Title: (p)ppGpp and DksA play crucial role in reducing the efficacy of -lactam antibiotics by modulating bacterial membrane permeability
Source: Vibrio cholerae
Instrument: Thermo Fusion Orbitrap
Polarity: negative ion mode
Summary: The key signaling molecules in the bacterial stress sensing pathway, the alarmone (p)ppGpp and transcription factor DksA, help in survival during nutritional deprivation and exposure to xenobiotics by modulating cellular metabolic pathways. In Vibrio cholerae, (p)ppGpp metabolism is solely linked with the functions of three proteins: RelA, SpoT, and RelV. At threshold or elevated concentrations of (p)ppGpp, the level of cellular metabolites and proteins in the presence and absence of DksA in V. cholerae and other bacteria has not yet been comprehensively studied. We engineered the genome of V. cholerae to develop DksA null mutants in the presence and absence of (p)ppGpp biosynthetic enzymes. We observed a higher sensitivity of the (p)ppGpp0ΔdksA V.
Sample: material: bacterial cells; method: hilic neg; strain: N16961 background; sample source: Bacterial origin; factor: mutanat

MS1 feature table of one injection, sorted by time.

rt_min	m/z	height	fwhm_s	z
1.17	492.1809	1.4e4	14	-
1.17	283.1552	7.6e3	9	-
1.20	182.0458	4.5e4	7	-
1.20	135.0450	4.3e4	16	-
1.20	209.1547	3.9e4	7	-
1.20	531.2602	3.7e4	7	-
1.20	591.2814	3.5e4	7	-
1.20	126.0171	2.3e4	11	-
1.20	313.2387	2.3e4	14	-
1.20	155.1076	2.1e4	7	-
1.20	110.9756	1.6e4	7	-
1.20	315.1452	1.2e4	14	-
1.20	118.0297	9.4e3	7	-
1.20	139.9754	8.2e3	32	-
1.20	371.2078	7.1e3	11	-
1.23	153.8685	4.5e4	11	-
1.23	119.9468	4.3e4	9	-
1.23	137.9178	3.9e4	9	-
1.23	317.1608	2.8e4	11	-
1.23	155.8655	2.7e4	9	-
1.23	155.0713	2.5e4	11	-
1.23	359.7160	2.3e4	7	-
1.23	153.0192	2.3e4	7	-
1.23	135.8946	2.2e4	9	-
1.23	241.1082	2.2e4	7	-
1.23	870.5337	2.0e4	5	-
1.23	113.0606	2.0e4	14	-
1.23	283.7862	2.0e4	7	-
1.23	369.2203	2.0e4	7	-
1.23	545.2396	1.9e4	7	-
1.23	215.1289	1.9e4	9	-
1.23	285.7834	1.7e4	7	-
1.23	71.0137	1.5e4	11	-
1.23	361.7133	1.3e4	7	-
1.23	159.9653	1.2e4	7	-
1.23	331.1400	1.2e4	7	-
1.23	150.0018	1.1e4	51	-
1.23	150.0559	1.1e4	7	-
1.23	211.8506	6.9e3	7	-
1.26	455.2418	4.6e4	7	-
